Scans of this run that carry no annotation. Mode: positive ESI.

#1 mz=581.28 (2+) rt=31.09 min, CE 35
mz	Intensity
975.71	17
940.37	19
876.60	100
772.36	19
747.47	38
643.38	13
632.50	11
572.67	16
571.70	21
564.32	12
563.36	38
562.50	29
552.25	10
519.35	20
488.33	23
415.20	9
390.38	15
286.05	11

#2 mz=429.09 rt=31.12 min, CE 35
mz	Intensity
411.28	11
410.45	13
361.28	17
358.50	11
341.05	100
318.98	6

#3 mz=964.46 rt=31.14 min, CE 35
mz	Intensity
946.38	45
945.74	69
941.23	20
933.42	19
932.69	27
928.39	23
923.21	22
817.40	100
799.52	63
746.50	77
728.34	79
718.51	23
700.39	26
686.34	66
682.52	20
647.40	21
615.31	51
468.23	24

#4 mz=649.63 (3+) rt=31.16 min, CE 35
mz	Intensity
819.21	100
810.37	14
801.04	4
725.66	5
674.47	5
640.57	10
639.74	5
637.88	19
636.85	5
633.37	4
632.37	14
631.46	19
628.40	4
540.63	7
534.45	13
525.65	4
311.14	6
283.25	8

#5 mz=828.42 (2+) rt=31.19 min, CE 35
mz	Intensity
1258.79	41
1257.80	75
1005.06	14
855.61	12
811.56	14
810.58	41
809.66	26
792.20	14
784.53	15
756.26	99
727.53	11
656.57	14
655.51	12
629.56	18
557.54	59
556.46	100
398.15	14
347.26	15

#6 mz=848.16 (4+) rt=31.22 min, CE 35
mz	Intensity
1043.04	96
1037.14	7
1010.00	100
1004.11	7
976.97	93
970.94	4
955.37	10
954.59	10
943.28	60
924.28	9
795.30	9
782.49	15
778.04	10
745.77	13
733.08	6

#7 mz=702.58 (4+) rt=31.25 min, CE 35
mz	Intensity
903.85	100
898.14	34
874.82	88
870.99	50
868.88	58
865.42	89
864.75	61
841.80	71
836.11	40
827.26	44
803.01	36
693.87	33
691.68	29
689.85	72
687.40	28
685.40	31
684.40	34
678.34	32

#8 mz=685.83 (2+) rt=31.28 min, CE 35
mz	Intensity
1085.63	43
800.57	100
677.13	40
676.22	47
674.18	32
673.16	29
670.33	24
669.54	19
668.20	71
667.27	90
663.25	31
655.28	18
650.08	22
648.26	20
628.44	51
619.62	16
588.38	21
571.41	50

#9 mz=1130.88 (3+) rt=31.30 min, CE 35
mz	Intensity
1464.76	10
1246.46	8
1116.61	11
1114.66	10
1113.63	10
1112.60	28
1110.29	23
1109.53	100
1104.66	8
1103.77	17
1068.48	16
1043.07	12
1032.46	7
1010.31	10
976.95	12
868.80	22
602.33	17
488.05	15

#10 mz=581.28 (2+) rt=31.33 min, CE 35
mz	Intensity
940.50	34
876.52	100
747.47	43
708.19	36
572.80	27
571.81	40
569.36	25
564.26	35
563.34	92
562.47	44
521.39	61
519.38	25
503.48	19
488.28	30
425.44	46
424.53	27
390.23	30
303.17	48

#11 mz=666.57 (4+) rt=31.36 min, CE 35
mz	Intensity
855.91	100
851.13	52
827.00	87
822.56	44
820.81	33
817.66	63
816.93	92
793.88	73
788.01	39
779.26	54
754.99	39
658.11	61
655.59	57
654.13	54
651.31	41
642.33	32
634.90	39
630.20	33

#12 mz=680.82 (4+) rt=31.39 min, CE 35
mz	Intensity
874.97	74
869.06	28
865.47	25
864.58	24
846.41	32
845.68	43
841.87	27
836.19	100
835.15	23
812.79	58
798.37	37
672.52	25
671.72	24
670.09	25
668.07	56
665.35	24
663.34	25
651.96	26

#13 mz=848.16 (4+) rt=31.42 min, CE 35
mz	Intensity
1043.02	100
1010.03	97
1004.24	5
976.95	64
955.86	6
954.91	12
943.26	53
868.98	6
839.81	10
838.77	8
837.04	7
831.23	6
830.43	14
782.51	21
778.53	7
777.84	5
745.71	12
710.22	6

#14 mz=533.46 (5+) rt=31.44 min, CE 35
mz	Intensity
688.85	52
683.98	33
679.46	34
678.74	63
638.67	49
637.76	48
634.79	36
633.81	37
629.19	36
616.79	30
615.99	38
613.17	51
524.17	83
521.19	37
518.52	32
516.13	47
515.12	100
501.27	36

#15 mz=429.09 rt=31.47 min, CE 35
mz	Intensity
411.26	10
410.34	17
361.24	13
358.61	12
341.02	100
319.01	6

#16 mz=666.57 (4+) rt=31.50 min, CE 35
mz	Intensity
856.24	53
855.63	37
850.88	38
846.26	45
827.16	51
826.45	31
822.78	45
817.30	100
816.36	40
813.00	34
793.70	36
779.17	42
755.31	29
658.21	57
655.83	29
653.96	50
650.91	29
634.66	32

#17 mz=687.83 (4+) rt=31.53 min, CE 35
mz	Intensity
884.32	77
882.55	31
874.67	29
855.26	81
851.19	67
849.87	26
849.04	34
845.62	100
822.33	59
816.20	41
788.95	28
783.16	30
679.45	27
676.77	35
675.10	67
670.42	41
656.01	37
651.50	32

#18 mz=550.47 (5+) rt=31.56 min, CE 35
mz	Intensity
663.30	27
662.11	44
660.11	48
659.25	28
656.04	60
655.29	70
651.05	31
637.50	30
634.51	100
630.31	25
541.66	54
540.53	45
538.29	62
534.56	26
533.16	23
532.20	33
527.78	29
524.48	24

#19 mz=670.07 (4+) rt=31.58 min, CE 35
mz	Intensity
860.77	56
860.05	39
855.54	42
850.83	35
831.59	83
828.07	41
822.50	44
821.80	59
821.10	48
798.39	52
661.93	40
660.96	53
659.52	42
658.54	47
657.34	50
654.44	43
652.37	100
637.98	39

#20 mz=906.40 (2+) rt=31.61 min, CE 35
mz	Intensity
1284.76	100
1019.55	7
1018.49	10
1001.42	9
1000.44	13
896.51	11
894.09	8
890.33	15
889.52	10
888.31	62
887.46	36
825.40	14
793.58	23
792.61	24
791.55	9
744.51	12
642.84	21
631.48	12

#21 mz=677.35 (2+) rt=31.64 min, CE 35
mz	Intensity
1034.64	46
989.61	36
921.59	48
874.64	24
822.60	16
668.46	35
659.47	18
628.08	16
618.95	58
613.43	14
610.03	38
579.32	36
575.45	100
563.99	69
555.09	16
517.99	21
480.33	20
461.61	16

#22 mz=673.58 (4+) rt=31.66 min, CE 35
mz	Intensity
865.67	57
864.99	57
860.09	65
859.36	43
855.34	46
854.37	44
836.36	100
832.33	45
830.62	42
826.85	97
826.16	55
803.39	98
764.27	44
664.73	54
662.33	40
660.73	91
657.95	44
641.66	58

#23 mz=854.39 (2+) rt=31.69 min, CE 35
mz	Intensity
1347.73	23
1132.65	91
1045.67	62
958.57	62
901.58	27
844.71	25
837.69	36
836.70	100
835.99	39
827.62	22
819.27	25
782.56	37
726.12	24
697.54	53
681.60	47
680.64	22
610.42	39
558.38	21

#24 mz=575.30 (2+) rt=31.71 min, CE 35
mz	Intensity
937.45	23
785.54	24
670.60	27
566.53	73
565.83	40
565.00	39
561.57	100
558.38	45
557.38	62
556.59	65
553.15	84
552.34	30
519.05	61
517.79	33
505.08	38
496.14	27
461.96	54
461.26	50

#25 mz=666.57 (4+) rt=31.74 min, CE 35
mz	Intensity
877.34	14
855.92	6
817.08	5
793.33	26
792.31	100
783.86	4
712.69	29
711.98	26
653.74	5
528.63	10
395.10	7
367.22	5

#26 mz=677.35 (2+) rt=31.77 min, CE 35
mz	Intensity
1149.73	13
1034.71	44
989.58	29
921.57	39
874.55	18
822.52	13
668.39	32
659.46	18
618.96	60
613.46	13
610.02	30
579.34	34
575.47	100
563.96	68
554.83	13
517.98	18
503.80	13
480.39	18

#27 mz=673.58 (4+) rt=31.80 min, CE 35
mz	Intensity
865.35	49
859.99	44
855.49	30
854.66	38
836.42	44
832.29	43
830.84	32
830.09	37
826.61	100
802.97	47
797.21	32
788.60	30
665.07	46
662.49	34
660.71	66
656.15	26
641.79	35
632.96	25

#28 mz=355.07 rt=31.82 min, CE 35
mz	Intensity
339.12	5
337.11	5
285.04	14
267.05	100

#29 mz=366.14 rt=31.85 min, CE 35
mz	Intensity
348.14	12
347.40	7
338.29	6
337.18	17
320.05	4
204.06	100
186.04	41
167.96	15
144.06	11
138.06	27
126.07	9

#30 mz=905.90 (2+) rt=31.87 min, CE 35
mz	Intensity
1284.85	99
1019.68	13
1018.40	14
1001.48	16
1000.49	23
894.04	11
889.60	13
888.39	94
887.40	100
879.55	13
870.62	12
825.43	16
794.55	14
793.54	38
792.66	24
791.93	13
706.53	17
642.95	13

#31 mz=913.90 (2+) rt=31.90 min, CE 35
mz	Intensity
1105.59	5
1087.52	10
1035.67	11
1018.40	18
1001.62	14
1000.54	37
982.51	7
896.31	51
887.52	28
810.55	30
809.54	100
792.50	6
791.56	16
774.41	6
723.60	8
722.49	32
665.56	5
447.32	6

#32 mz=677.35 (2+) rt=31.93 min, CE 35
mz	Intensity
1034.66	53
989.58	29
921.57	46
874.61	25
822.45	17
775.54	18
668.48	35
659.69	28
658.92	16
618.86	55
609.92	33
579.37	38
575.37	100
564.05	75
554.88	17
517.85	19
480.32	18
461.68	18

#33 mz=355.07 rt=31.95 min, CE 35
mz	Intensity
337.07	6
284.99	15
267.07	100

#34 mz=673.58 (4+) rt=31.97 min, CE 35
mz	Intensity
865.53	39
864.88	60
860.23	71
859.30	53
855.68	35
854.31	56
836.09	93
832.34	54
830.14	54
826.79	100
825.98	57
803.02	68
664.76	36
662.57	43
660.86	78
656.52	35
655.49	63
641.82	46

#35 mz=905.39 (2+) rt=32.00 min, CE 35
mz	Intensity
1285.75	50
1284.77	100
1000.43	18
897.12	9
894.10	11
890.90	10
889.37	25
888.55	62
887.74	36
826.15	10
825.49	22
794.52	14
793.47	46
792.26	10
744.41	12
706.39	14
642.96	16
631.55	11

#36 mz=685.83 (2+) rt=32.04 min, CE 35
mz	Intensity
1095.60	7
1085.56	31
913.59	12
800.53	100
782.51	5
703.50	5
668.31	7
628.45	24
619.57	4
588.44	12
571.36	28
553.31	5
543.25	9
526.19	4
258.12	6

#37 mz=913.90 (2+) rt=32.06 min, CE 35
mz	Intensity
1362.64	6
1087.58	10
1035.78	9
1018.58	17
1000.54	43
904.21	7
900.07	8
896.17	48
895.41	22
891.16	8
887.35	33
809.57	100
791.52	18
774.45	6
722.47	32
704.55	7
703.42	48
588.40	16

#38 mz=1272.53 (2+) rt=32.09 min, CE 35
mz	Intensity
1565.54	21
1530.71	100
1431.10	17
1361.84	25
1254.56	43
1236.71	11
1221.10	13
1211.10	18
1198.53	10
1191.29	25
1186.10	15
1156.67	16
1122.66	10
1110.30	32
1040.35	22
918.35	20
852.28	19
650.78	14

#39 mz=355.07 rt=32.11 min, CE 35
mz	Intensity
339.06	4
337.10	5
284.94	16
267.01	100

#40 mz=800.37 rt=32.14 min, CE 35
mz	Intensity
783.53	15
782.55	73
781.95	17
703.44	26
685.41	16
594.45	7
588.40	100
491.49	4

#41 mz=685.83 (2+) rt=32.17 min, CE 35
mz	Intensity
1095.72	6
1085.61	30
913.66	13
800.46	100
703.58	6
668.37	7
628.40	20
588.42	11
571.39	25
553.42	5
543.50	7
286.21	4
258.11	6

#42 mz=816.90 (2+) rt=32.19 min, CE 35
mz	Intensity
1353.67	13
1335.68	11
1254.82	27
1197.76	26
1139.58	16
1110.71	49
1053.76	22
952.66	32
925.54	10
837.63	28
798.98	100
790.02	16
700.00	20
691.16	25
690.49	30
589.51	21
476.36	40
375.38	11

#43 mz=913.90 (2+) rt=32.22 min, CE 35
mz	Intensity
1105.52	7
1087.59	12
1035.71	12
1018.34	17
1000.44	42
982.47	8
896.78	11
896.02	44
895.34	15
891.04	8
887.35	28
809.53	100
792.47	7
791.41	16
722.45	29
704.49	8
703.40	38
588.47	14

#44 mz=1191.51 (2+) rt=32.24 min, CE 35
mz	Intensity
1692.60	9
1530.81	100
1512.81	8
1374.26	11
1327.60	8
1173.70	25
1173.06	21
1161.75	15
1159.74	13
1137.17	11
1131.84	10
1110.51	54
1081.49	9
1051.07	9
1029.46	11
1028.49	9
974.72	11
969.92	9

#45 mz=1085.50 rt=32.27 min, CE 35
mz	Intensity
1068.69	6
1067.63	10
1066.74	7
988.57	12
970.57	5
913.73	100
895.68	16
877.48	4
816.50	4
800.55	5
703.49	68
686.52	7
606.34	5
588.43	61
491.25	5

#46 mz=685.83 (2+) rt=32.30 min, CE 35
mz	Intensity
1095.70	6
1085.66	33
913.58	15
800.51	100
783.54	4
703.40	7
668.41	6
667.55	7
628.32	22
588.39	12
571.38	31
553.28	5
543.48	9
526.28	4
286.06	5
258.07	6

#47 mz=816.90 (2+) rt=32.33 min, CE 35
mz	Intensity
1353.74	17
1254.75	21
1197.75	20
1139.53	13
1110.74	39
1053.71	16
952.67	23
837.57	23
799.02	100
796.62	10
789.89	15
699.97	11
690.71	43
681.81	10
589.49	13
476.39	32
375.39	10
262.24	10

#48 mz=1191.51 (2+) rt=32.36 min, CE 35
mz	Intensity
1530.84	100
1367.55	13
1313.96	20
1302.31	23
1256.63	16
1173.89	23
1173.25	27
1167.66	21
1160.65	22
1159.26	34
1155.82	13
1132.00	18
1128.20	13
1119.25	21
1110.46	26
1096.10	15
1029.71	24
625.51	13

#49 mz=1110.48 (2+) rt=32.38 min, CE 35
mz	Intensity
1530.80	100
1529.98	6
1208.74	8
1156.23	10
1092.77	36
1084.19	10
1075.63	8
1074.30	9
1066.91	10
1051.06	11
1029.45	19
997.20	6
982.47	9
969.93	7
838.62	7
837.77	17
690.29	6
528.29	6

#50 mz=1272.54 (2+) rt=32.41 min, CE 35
mz	Intensity
1805.76	22
1725.54	29
1613.56	34
1587.43	21
1530.79	100
1497.35	39
1437.26	31
1412.38	27
1254.84	59
1217.70	33
1191.09	62
1176.02	31
1175.31	21
1141.36	22
1094.08	21
1051.16	29
1029.20	25
989.16	28

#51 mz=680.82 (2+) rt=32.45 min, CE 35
mz	Intensity
1245.66	54
1094.79	52
903.64	55
845.73	28
790.51	92
671.04	41
669.76	24
668.35	32
662.84	57
662.07	29
645.22	25
637.54	25
609.48	28
571.25	39
569.39	36
547.97	100
547.35	95
538.46	30

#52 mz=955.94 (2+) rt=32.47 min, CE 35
mz	Intensity
1521.75	31
1464.60	18
1450.81	36
1446.60	20
1292.85	16
1221.68	17
1203.60	20
1163.72	25
1134.58	35
1116.70	36
1003.59	24
938.67	17
938.07	23
937.31	29
890.61	31
777.48	100
690.44	47
447.39	21

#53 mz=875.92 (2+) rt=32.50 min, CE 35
mz	Intensity
1374.77	75
1341.78	34
1275.66	31
1204.66	45
1170.78	44
1057.84	42
1056.66	96
858.66	100
857.62	44
844.19	50
773.53	45
745.17	77
695.38	34
660.51	46
547.47	97
476.40	32
377.23	77
262.26	35

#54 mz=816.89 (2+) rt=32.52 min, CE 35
mz	Intensity
1353.92	15
1254.88	27
1197.73	23
1139.57	13
1110.73	53
1053.77	21
952.63	25
925.45	15
837.62	25
800.39	14
799.16	100
798.47	22
797.74	13
790.24	14
699.95	19
690.66	63
589.49	18
476.38	47

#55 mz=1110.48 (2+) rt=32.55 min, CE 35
mz	Intensity
1207.74	11
1175.88	11
1093.73	33
1092.68	100
1091.77	44
1088.84	20
1087.62	17
1086.74	17
1085.55	19
1082.52	17
1076.36	11
1066.71	15
1063.70	12
1053.28	12
959.88	11
937.80	12
837.68	30
804.31	11

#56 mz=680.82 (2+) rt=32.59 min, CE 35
mz	Intensity
1245.57	63
1094.71	53
995.72	13
903.53	37
790.44	84
668.17	15
663.50	22
662.62	20
661.89	17
637.51	27
609.52	16
571.32	36
569.48	29
547.83	100
546.80	19
538.49	33
458.30	13
267.16	11

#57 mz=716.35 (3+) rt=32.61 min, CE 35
mz	Intensity
946.33	23
945.57	18
889.72	12
888.89	100
840.73	17
840.05	16
733.68	6
707.06	16
704.95	9
699.29	7
698.32	8
631.10	11
625.14	6
619.63	10
613.30	8
592.91	35
372.24	7
355.25	6

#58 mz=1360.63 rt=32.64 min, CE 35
mz	Intensity
1343.74	11
1342.71	9
1245.70	46
1228.80	7
1227.76	13
1163.72	31
1137.75	34
1094.65	100
1077.64	7
1075.52	15
1066.70	12
995.73	19
903.47	19
852.61	5
809.44	13
790.36	22
637.58	8
538.44	5

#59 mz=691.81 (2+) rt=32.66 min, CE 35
mz	Intensity
1097.62	100
1094.72	32
925.59	39
812.44	30
790.41	22
682.58	21
675.21	17
674.29	53
673.50	31
672.85	21
643.38	19
634.42	75
625.54	20
593.45	47
580.42	54
572.10	22
558.92	78
549.38	21

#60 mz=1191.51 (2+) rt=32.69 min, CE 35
mz	Intensity
1813.24	32
1530.75	100
1517.73	31
1359.66	29
1296.73	35
1222.34	42
1174.70	30
1173.85	97
1173.17	33
1169.87	42
1157.12	44
1156.25	27
1151.63	36
1147.75	35
1134.36	31
1121.69	28
1110.50	31
964.78	31

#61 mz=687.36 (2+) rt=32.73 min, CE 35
mz	Intensity
1140.62	5
1086.69	5
1012.66	100
802.60	16
801.56	14
800.53	9
669.44	10
668.52	6
667.48	6
628.91	6
586.94	9
572.43	8
571.28	5
560.54	8
506.97	8
362.15	10

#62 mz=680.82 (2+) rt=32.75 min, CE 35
mz	Intensity
1245.89	58
1094.84	76
903.62	61
845.80	30
836.16	38
790.57	80
671.26	52
667.97	28
665.53	23
663.31	51
662.38	68
637.44	30
609.54	26
571.49	31
569.45	30
547.86	100
547.12	62
538.46	45

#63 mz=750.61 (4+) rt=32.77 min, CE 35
mz	Intensity
1049.17	11
993.22	12
992.54	33
949.06	14
892.18	100
741.28	18
738.46	11
737.58	40
735.10	14
733.35	31
732.29	31
730.77	21
729.50	15
722.29	11
721.10	10
600.62	18
595.12	41
592.08	18

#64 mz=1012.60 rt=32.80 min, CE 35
mz	Intensity
995.72	38
994.71	57
884.63	16
866.62	29
802.49	15
779.51	53
762.48	38
734.51	19
666.46	100
649.53	56
648.60	17
638.50	22
621.42	13
567.57	19
560.43	27
550.44	35
522.27	15
453.21	36

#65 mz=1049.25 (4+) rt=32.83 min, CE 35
mz	Intensity
1568.92	17
1320.70	28
1301.90	17
1283.66	12
1249.59	16
1114.41	14
1113.28	12
1032.58	12
1031.75	61
1030.66	30
1021.58	100
1012.94	14
998.70	13
987.46	13
986.36	14
968.81	12
967.68	12
886.82	14

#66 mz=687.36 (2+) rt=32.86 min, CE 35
mz	Intensity
1140.62	6
1012.73	100
802.57	14
801.50	4
669.55	12
667.40	8
586.94	9
572.34	4
560.42	9
506.85	8
362.12	10
347.38	4
344.17	4

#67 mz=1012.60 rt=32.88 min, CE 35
mz	Intensity
995.65	30
994.66	50
866.47	18
849.47	18
802.65	16
779.51	39
762.57	33
751.61	14
734.57	14
666.41	100
649.36	47
648.42	12
638.48	21
621.50	16
567.40	17
560.45	24
550.27	31
453.28	27

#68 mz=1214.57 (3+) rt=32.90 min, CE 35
mz	Intensity
1926.02	17
1924.99	34
1622.16	19
1565.74	15
1557.69	27
1556.74	19
1502.49	35
1501.54	46
1458.56	19
1387.78	33
1200.71	15
1197.43	42
1196.67	19
1143.68	100
1137.99	34
1128.36	48
1036.78	18
859.69	39

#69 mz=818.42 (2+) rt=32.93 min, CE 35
mz	Intensity
1344.84	33
1186.78	22
1106.50	8
1073.65	87
960.64	100
873.68	20
858.46	12
800.83	40
799.70	34
791.83	12
760.51	56
727.30	8
691.60	10
676.43	11
658.35	19
645.46	14
545.35	12
530.48	17

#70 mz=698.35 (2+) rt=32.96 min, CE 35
mz	Intensity
1249.74	25
1231.72	16
1163.82	25
1162.72	100
1134.70	17
1049.61	38
1035.73	14
1034.80	56
1021.74	14
836.49	22
824.56	17
689.73	46
688.78	20
680.70	59
679.45	18
666.06	18
626.35	16
234.26	13

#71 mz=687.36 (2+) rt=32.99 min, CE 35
mz	Intensity
1140.57	6
1013.71	4
1012.68	100
802.59	12
801.69	4
669.55	12
667.47	7
587.03	8
572.38	5
560.62	7
506.95	9
362.14	11
347.32	4
344.15	4
234.20	4

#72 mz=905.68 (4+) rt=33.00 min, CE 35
mz	Intensity
1327.23	32
1292.87	31
1159.06	49
1123.91	95
1092.25	49
1058.46	29
1052.43	100
1036.89	32
1014.66	27
958.18	98
952.10	26
923.07	51
888.53	26
887.65	47
885.39	26
856.28	28
836.56	55
749.57	28

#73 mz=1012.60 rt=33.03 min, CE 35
mz	Intensity
995.64	31
994.74	43
994.08	21
866.56	21
802.54	16
779.58	46
762.58	35
751.54	15
734.48	16
666.41	100
649.52	36
648.69	20
638.47	21
621.43	20
567.38	16
560.62	19
550.33	38
453.29	28

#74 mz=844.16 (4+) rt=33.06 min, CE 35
mz	Intensity
1037.41	100
1004.36	92
971.39	66
954.58	16
937.78	54
905.72	8
826.57	28
825.73	33
824.99	9
821.86	10
813.85	10
799.35	8
795.13	10
788.95	10
778.30	9
745.46	23
710.05	10
265.06	9

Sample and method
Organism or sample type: Homo sapiens
Mass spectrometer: Thermo LTQ XL
Sample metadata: material: sweat; fraction: gel slice H; method: gel loaded with 2ug_Protein; treatment: exercise on treadmill; chromatography: Reversed phase; Easy-Spray PepMap 50µm x 150µm, 100Å, 2µm
Data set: The in-gel proteomic characterization of exercise-induced sweat - (part III)
